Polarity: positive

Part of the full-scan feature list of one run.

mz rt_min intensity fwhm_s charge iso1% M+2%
239.966 3.66 1.0e4 8 - - -
257.975 3.66 6.7e3 3 - - -
759.578 3.66 3.9e3 4 - - -
282.903 3.66 3.7e3 3 - - -
884.677 3.68 5.4e3 3 - - -
884.477 3.68 5.1e3 3 - - -
884.881 3.68 4.9e3 3 - - -
737.233 3.68 4.6e3 2 3 88 -
885.084 3.68 3.2e3 2 - - -
272.933 3.69 9.4e3 3 - - -
523.001 3.69 3.6e3 2 3 81 -
416.351 3.70 5.8e3 2 - - -
274.965 3.71 3.2e3 12 - - -
537.678 3.72 3.6e3 2 3 76 -
208.943 3.72 3.5e3 71 - - -
552.355 3.73 3.6e3 2 3 69 -
126.989 3.74 3.6e3 26 - - -
337.226 3.75 7.6e3 3 1 22 -
567.028 3.75 3.6e3 2 3 84 -
256.954 3.76 3.4e3 49 - - -
264.121 3.76 5.5e3 3 - - -
326.085 3.76 3.5e3 2 - - -
581.702 3.76 3.1e3 2 3 94 -
914.095 3.78 9.9e3 3 - - -
914.298 3.78 9.3e3 3 - - -
761.742 3.78 7.1e3 3 3 127 -
913.691 3.78 4.2e3 3 - - -
914.693 3.78 4.0e3 2 - - -
282.907 3.78 3.9e3 3 - - -
914.289 3.78 8.9e3 2 - - -
913.890 3.78 7.9e3 3 - - -
914.495 3.78 6.3e3 3 - - -
231.907 3.78 6.1e3 20 - - -
761.580 3.78 5.0e3 4 3 181 -
596.379 3.78 3.3e3 2 - - -
171.993 3.78 3.2e3 110 - - -
158.961 3.79 5.4e3 130 - - -
218.151 3.79 4.1e3 26 - - -
61.008 3.79 3.4e3 93 - - -
236.999 3.79 3.1e3 4 - - -
385.147 3.79 1.8e4 3 1 15 -
239.966 3.80 1.0e4 14 - - -
282.903 3.81 3.7e3 2 - - -
760.575 3.82 5.6e3 4 - - -
124.086 3.82 4.8e3 67 - - -
759.569 3.82 6.5e3 17 - - -
204.174 3.82 3.2e3 2 - - -
844.452 3.83 3.1e3 2 - - -
398.762 3.83 4.3e3 23 - - -
315.180 3.84 3.5e3 3 - - -
282.907 3.84 3.6e3 5 - - -
758.568 3.85 1.3e4 23 - - -
801.832 3.86 5.0e3 2 - - -
361.200 3.86 4.1e3 3 - - -
782.206 3.86 4.4e3 4 2 51 -
804.491 3.89 3.3e3 4 - - -
780.549 3.90 5.4e3 21 - - -
784.585 3.90 6.8e3 14 - - -
806.558 3.90 3.5e3 4 - - -
219.896 3.91 3.1e3 4 - - -
678.300 3.91 3.5e3 3 - - -
723.322 3.93 6.7e3 4 - - -
786.599 3.93 5.7e3 13 - - -
834.448 3.94 6.9e3 4 - - -
834.598 3.94 4.7e3 4 - - -
781.547 3.94 3.6e3 2 - - -
760.579 3.94 9.8e3 11 - - -
759.576 3.94 6.3e3 5 - - -
761.596 3.94 4.1e3 4 - - -
595.127 3.94 3.5e3 2 - - -
678.111 3.95 5.1e3 2 - - -
782.565 3.95 6.1e3 17 - - -
942.233 3.95 5.7e3 3 - - -
605.882 3.95 3.5e3 2 - - -
772.528 3.96 4.8e3 3 - - -
606.133 3.96 4.2e3 2 - - -
760.588 3.96 8.2e3 2 - - -
774.841 3.96 7.1e3 3 - - -
834.367 3.96 6.4e3 3 - - -
942.369 3.96 5.2e3 3 - - -
617.142 3.96 4.8e3 2 - - -
616.890 3.96 3.8e3 2 2 83 -
627.898 3.97 4.7e3 2 2 83 -
903.650 3.97 3.8e3 3 - - -
678.236 3.97 3.5e3 3 - - -
628.147 3.97 5.4e3 2 - - -
946.559 3.97 3.9e3 2 - - -
797.214 3.98 8.2e3 2 - - -
946.440 3.98 5.9e3 3 - - -
638.903 3.98 5.0e3 2 2 92 -
860.878 3.98 4.3e3 3 - - -
788.625 3.98 3.4e3 3 - - -
239.966 3.98 8.2e3 9 - - -
721.433 3.98 6.7e3 2 - - -
639.153 3.98 6.4e3 3 - - -
678.179 3.98 3.3e3 4 - - -
650.161 3.99 7.4e3 2 2 46 -
651.400 3.99 5.1e3 2 - - -
651.147 3.99 3.9e3 2 2 80 -
640.395 3.99 3.9e3 2 - - -
662.406 3.99 5.7e3 2 - - -
649.911 3.99 5.1e3 2 2 104 -
781.745 3.99 3.4e3 2 - - -
890.891 4.00 8.0e3 3 - - -
660.918 4.00 6.6e3 3 2 111 -
875.546 4.00 5.3e3 2 - - -
662.156 4.00 4.9e3 3 2 86 -
673.163 4.00 4.9e3 2 2 98 -
532.542 4.00 3.8e3 2 - - -
532.343 4.00 3.2e3 1 - - -
672.174 4.00 1.0e4 3 - - -
661.171 4.00 9.0e3 2 2 42 -
671.923 4.00 8.5e3 3 2 103 -
673.416 4.00 6.8e3 2 - - -
541.347 4.00 6.1e3 2 - - -
542.339 4.00 5.5e3 2 - - -
889.887 4.00 4.7e3 2 3 112 -
541.547 4.00 4.6e3 2 - - -
541.145 4.00 4.3e3 2 - - -
542.539 4.00 3.7e3 2 - - -
550.152 4.01 8.8e3 2 - - -
682.932 4.01 8.6e3 3 2 106 -
714.374 4.01 6.4e3 4 - - -
550.353 4.01 6.3e3 2 - - -
684.173 4.01 5.6e3 2 2 101 -
551.344 4.01 4.8e3 2 - - -
542.135 4.01 4.2e3 2 - - -
683.181 4.02 1.2e4 3 2 45 -
684.420 4.02 7.6e3 3 - - -
551.142 4.02 6.9e3 2 - - -
695.177 4.02 6.8e3 2 2 96 -
550.941 4.02 5.9e3 2 - - -
549.949 4.02 5.8e3 2 - - -
904.555 4.02 5.2e3 4 - - -
678.925 4.02 3.4e3 2 - - -
546.745 4.02 3.1e3 2 - - -
705.193 4.03 1.7e4 3 2 43 -
694.188 4.03 1.5e4 3 2 44 -
567.964 4.03 1.3e4 3 - - -
558.958 4.03 1.2e4 3 - - -
693.935 4.03 1.1e4 3 2 95 -
567.564 4.03 1.1e4 3 - - -
559.949 4.03 1.0e4 3 - - -
559.158 4.03 9.2e3 3 - - -
558.757 4.03 8.8e3 3 - - -
695.427 4.03 7.8e3 3 - - -
559.747 4.03 7.7e3 3 - - -
933.911 4.03 7.2e3 3 3 137 -
560.149 4.03 6.6e3 2 1 51 -
919.232 4.03 5.2e3 3 3 146 -
559.358 4.03 4.8e3 2 - - -
555.551 4.03 4.6e3 2 - - -
560.349 4.03 3.5e3 2 - - -
567.762 4.03 1.7e4 3 - - -
568.752 4.03 1.3e4 3 - - -
704.943 4.03 1.2e4 3 2 117 -
706.439 4.03 1.1e4 3 - - -
568.553 4.03 1.0e4 2 - - -
568.954 4.03 9.9e3 3 - - -
706.183 4.03 8.0e3 2 2 97 -
568.164 4.03 6.1e3 2 - - -
569.157 4.03 5.8e3 2 - - -
564.356 4.03 5.8e3 2 - - -
569.950 4.03 5.5e3 2 - - -
569.548 4.03 4.6e3 2 - - -
706.937 4.03 4.4e3 2 - - -
906.219 4.03 4.0e3 2 - - -
564.557 4.03 3.7e3 2 - - -
564.157 4.03 3.4e3 1 - - -
576.570 4.04 2.2e4 3 - - -
716.199 4.04 2.0e4 3 - - -
576.768 4.04 1.7e4 2 - - -
577.357 4.04 1.4e4 3 - - -
715.948 4.04 1.3e4 3 2 122 -
577.760 4.04 1.3e4 2 - - -
576.367 4.04 1.3e4 3 - - -
717.438 4.04 1.1e4 3 2 45 -
716.701 4.04 8.3e3 2 - - -
573.164 4.04 6.3e3 2 - - -
707.679 4.04 4.3e3 2 - - -
577.172 4.04 3.8e3 2 - - -
700.935 4.04 3.8e3 2 - - -
711.944 4.04 3.6e3 2 - - -
906.391 4.04 3.5e3 2 - - -
577.561 4.04 1.6e4 3 - - -
728.447 4.04 1.3e4 3 2 44 -
717.191 4.04 1.0e4 2 2 91 -
576.968 4.04 8.7e3 3 - - -
586.765 4.04 8.5e3 3 - - -
948.590 4.04 7.8e3 2 3 155 -
578.549 4.04 7.0e3 3 - - -
573.362 4.04 6.6e3 2 - - -
965.584 4.04 6.3e3 3 - - -
577.960 4.04 6.2e3 2 - - -
578.756 4.04 5.5e3 3 - - -
581.770 4.04 5.0e3 1 - - -
572.959 4.04 4.5e3 2 - - -
574.152 4.04 4.4e3 2 - - -
587.760 4.04 3.7e3 1 - - -
574.353 4.04 3.5e3 1 - - -
